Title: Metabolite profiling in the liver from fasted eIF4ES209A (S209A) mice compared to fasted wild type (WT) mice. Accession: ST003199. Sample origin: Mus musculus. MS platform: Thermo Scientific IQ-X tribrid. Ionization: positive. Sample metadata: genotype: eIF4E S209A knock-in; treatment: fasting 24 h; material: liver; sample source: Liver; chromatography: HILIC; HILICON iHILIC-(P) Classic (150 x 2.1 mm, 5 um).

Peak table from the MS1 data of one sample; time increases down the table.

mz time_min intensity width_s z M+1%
220.118 7.32 1.2e5 7 - -
767.193 7.32 1.1e5 7 - -
758.571 7.32 1.1e5 9 - -
521.106 7.32 1.0e5 10 - -
154.134 7.32 9.6e4 10 - -
271.166 7.32 9.3e4 20 - -
109.076 7.32 8.0e4 7 - -
239.139 7.32 7.2e4 10 - -
115.123 7.32 6.5e4 26 - -
252.078 7.35 5.4e5 9 - -
229.088 7.35 4.7e5 13 - -
355.111 7.35 3.5e5 9 - -
91.052 7.35 1.5e5 9 - -
331.112 7.35 9.8e4 7 - -
813.009 7.35 7.9e4 13 - -
137.046 7.35 4.0e4 12 - -
230.085 7.37 4.1e5 12 - -
132.090 7.37 1.5e5 10 - -
114.066 7.39 5.8e5 12 - -
176.128 7.39 5.0e5 10 - -
272.080 7.39 3.5e5 10 - -
115.050 7.39 1.2e5 13 - -
72.056 7.39 4.8e4 7 - -
248.113 7.42 5.4e5 9 - -
280.092 7.42 4.9e5 9 - -
367.067 7.42 4.7e5 9 - -
545.178 7.42 3.4e5 9 1 21
232.102 7.42 2.2e5 4 - -
295.114 7.42 1.6e5 23 - -
184.074 7.42 1.2e5 16 - -
132.477 7.42 1.0e5 12 - -
131.679 7.42 9.9e4 10 - -
87.055 7.42 8.4e4 9 - -
253.023 7.42 7.9e4 15 - -
87.079 7.42 4.9e4 7 - -
131.082 7.42 4.7e4 17 - -
343.165 7.44 3.2e5 9 - -
419.145 7.44 2.1e5 7 - -
369.062 7.44 1.7e5 10 - -
929.863 7.44 1.2e5 10 - -
469.199 7.44 1.1e5 7 - -
259.204 7.44 9.1e4 10 - -
257.023 7.44 9.0e4 10 - -
249.155 7.44 7.3e4 9 - -
220.082 7.47 2.1e5 9 - -
125.000 7.47 1.0e5 12 - -
125.090 7.47 4.1e4 18 - -
118.050 7.47 4.1e4 6 - -
108.056 7.49 6.1e5 10 - -
92.016 7.49 3.9e5 7 - -
106.086 7.49 2.0e5 9 - -
443.145 7.49 1.7e5 9 - -
929.462 7.49 1.5e5 9 - -
774.721 7.49 7.9e4 19 - -
126.066 7.49 7.1e4 12 - -
499.065 7.49 6.9e4 9 - -
268.104 7.52 4.9e5 10 - -
318.130 7.52 4.4e5 9 - -
349.118 7.52 4.1e5 9 - -
310.057 7.52 3.6e5 9 - -
413.090 7.52 3.2e5 7 - -
83.060 7.52 3.0e5 7 - -
72.018 7.52 2.9e5 10 - -
72.019 7.52 2.8e5 9 - -
700.157 7.52 2.7e5 7 - -
953.199 7.52 2.2e5 7 - -
987.224 7.52 1.9e5 6 - -
684.162 7.52 1.8e5 6 - -
153.033 7.52 1.4e5 6 - -
190.119 7.52 1.3e5 6 - -
246.097 7.52 1.3e5 6 - -
200.068 7.52 1.1e5 7 - -
597.124 7.52 1.1e5 7 - -
270.110 7.52 1.1e5 9 - -
86.096 7.52 7.5e4 7 - -
930.062 7.52 7.5e4 17 - -
127.022 7.52 7.0e4 6 - -
248.095 7.52 6.1e4 6 - -
326.032 7.52 5.9e4 7 - -
289.365 7.52 4.1e4 6 - -
210.089 7.54 3.2e5 9 - -
378.117 7.54 2.6e5 9 - -
117.066 7.54 1.8e5 7 - -
557.132 7.54 1.6e5 9 - -
879.236 7.54 1.5e5 6 - -
202.071 7.54 1.3e5 6 - -
234.043 7.54 1.1e5 10 - -
192.033 7.54 6.8e4 6 - -
170.028 7.54 6.5e4 6 - -
128.026 7.54 5.9e4 7 - -
542.069 7.54 4.6e4 7 - -
217.130 7.56 4.5e5 9 - -
102.055 7.56 3.6e5 6 - -
559.159 7.56 3.0e5 9 1 28
275.124 7.56 1.9e5 6 - -
88.039 7.56 1.3e5 12 - -
126.024 7.56 1.1e5 7 - -
774.886 7.56 9.1e4 12 - -
314.137 7.56 4.7e4 6 - -
87.017 7.59 2.7e5 10 - -
760.153 7.59 1.3e5 6 - -
617.128 7.59 1.2e5 7 - -
657.120 7.59 8.0e4 6 - -
70.570 7.59 6.9e4 6 - -
87.019 7.61 2.3e5 10 - -
340.161 7.61 1.6e5 10 - -
370.053 7.61 1.2e5 12 - -
146.609 7.61 1.0e5 17 - -
781.207 7.61 9.4e4 6 - -
416.134 7.61 7.5e4 12 - -
70.572 7.61 5.6e4 6 - -
942.221 7.64 4.5e5 7 1 38
882.226 7.64 2.8e5 9 1 30
326.109 7.64 2.4e5 10 - -
177.124 7.64 2.1e5 16 - -
112.039 7.64 4.4e4 12 - -
131.047 7.66 4.1e5 14 - -
702.132 7.66 5.6e4 6 - -
345.079 7.68 5.0e5 12 1 13
147.065 7.68 3.1e5 10 - -
290.087 7.68 1.8e5 9 - -
902.242 7.68 1.7e5 6 - -
346.048 7.68 1.4e5 10 - -
319.150 7.68 1.2e5 7 - -
147.546 7.68 9.6e4 17 - -
129.661 7.68 5.9e4 9 - -
174.149 7.68 5.6e4 6 - -
330.073 7.71 5.1e5 12 1 17
77.022 7.71 4.1e5 12 - -
77.023 7.71 3.9e5 12 - -
233.059 7.71 3.2e5 10 - -
162.022 7.71 2.2e5 12 - -
147.063 7.71 1.6e5 12 - -
130.063 7.71 1.3e5 10 - -
216.063 7.71 1.0e5 10 - -
87.055 7.71 1.0e5 14 - -
245.060 7.71 9.2e4 10 - -
147.056 7.71 9.0e4 12 - -
130.036 7.71 6.7e4 16 - -
130.032 7.71 5.8e4 9 - -
360.142 7.73 2.8e5 9 - -
367.151 7.73 2.7e5 10 1 37
309.519 7.73 5.6e4 9 - -
306.075 7.76 8.0e4 12 - -
186.087 7.76 8.0e4 7 - -
290.161 7.76 6.4e4 15 - -
951.184 7.78 4.0e5 7 1 27
435.129 7.78 3.1e5 7 - -
929.164 7.78 2.8e5 6 - -
172.061 7.78 2.6e5 7 - -
173.092 7.78 2.5e5 7 - -
166.028 7.78 2.5e5 7 - -
573.140 7.78 2.1e5 7 - -
204.123 7.78 1.8e5 7 - -
160.133 7.78 1.7e5 16 - -
290.124 7.78 1.7e5 6 - -
252.108 7.78 1.4e5 6 - -
337.080 7.78 1.1e5 9 - -
358.165 7.78 9.8e4 17 - -
289.177 7.78 9.8e4 15 - -
312.193 7.78 9.6e4 7 - -
613.159 7.78 9.3e4 10 - -
350.182 7.78 6.4e4 9 - -
542.069 7.80 4.7e5 7 - -
332.562 7.80 4.6e5 6 - -
365.204 7.80 4.5e5 10 - -
323.145 7.80 4.4e5 10 - -
72.044 7.80 4.1e5 7 - -
175.108 7.80 4.1e5 7 - -
149.058 7.80 3.9e5 7 - -
349.118 7.80 3.7e5 18 - -
686.099 7.80 3.2e5 7 - -
108.056 7.80 3.1e5 18 - -
131.034 7.80 2.5e5 6 - -
287.135 7.80 2.4e5 9 - -
73.902 7.80 2.2e5 7 - -
428.038 7.80 2.2e5 6 - -
234.088 7.80 2.2e5 7 - -
519.179 7.80 2.2e5 18 - -
380.156 7.80 2.0e5 9 - -
336.166 7.80 2.0e5 9 - -
174.088 7.80 1.9e5 9 - -
166.032 7.80 1.8e5 7 - -
73.903 7.80 1.6e5 6 - -
524.058 7.80 1.6e5 4 - -
413.110 7.80 1.5e5 6 - -
380.113 7.80 1.4e5 6 - -
231.134 7.80 1.2e5 7 - -
271.167 7.80 9.4e4 21 - -
127.087 7.80 8.9e4 7 - -
333.064 7.80 8.9e4 6 - -
330.204 7.80 8.7e4 10 - -
133.074 7.80 8.0e4 9 - -
610.831 7.80 7.6e4 10 - -
158.154 7.80 7.4e4 9 - -
290.135 7.80 7.2e4 22 - -
174.128 7.80 5.4e4 15 - -
163.133 7.80 5.0e4 13 - -
117.066 7.83 1.9e5 9 - -
124.052 7.83 8.7e4 13 - -
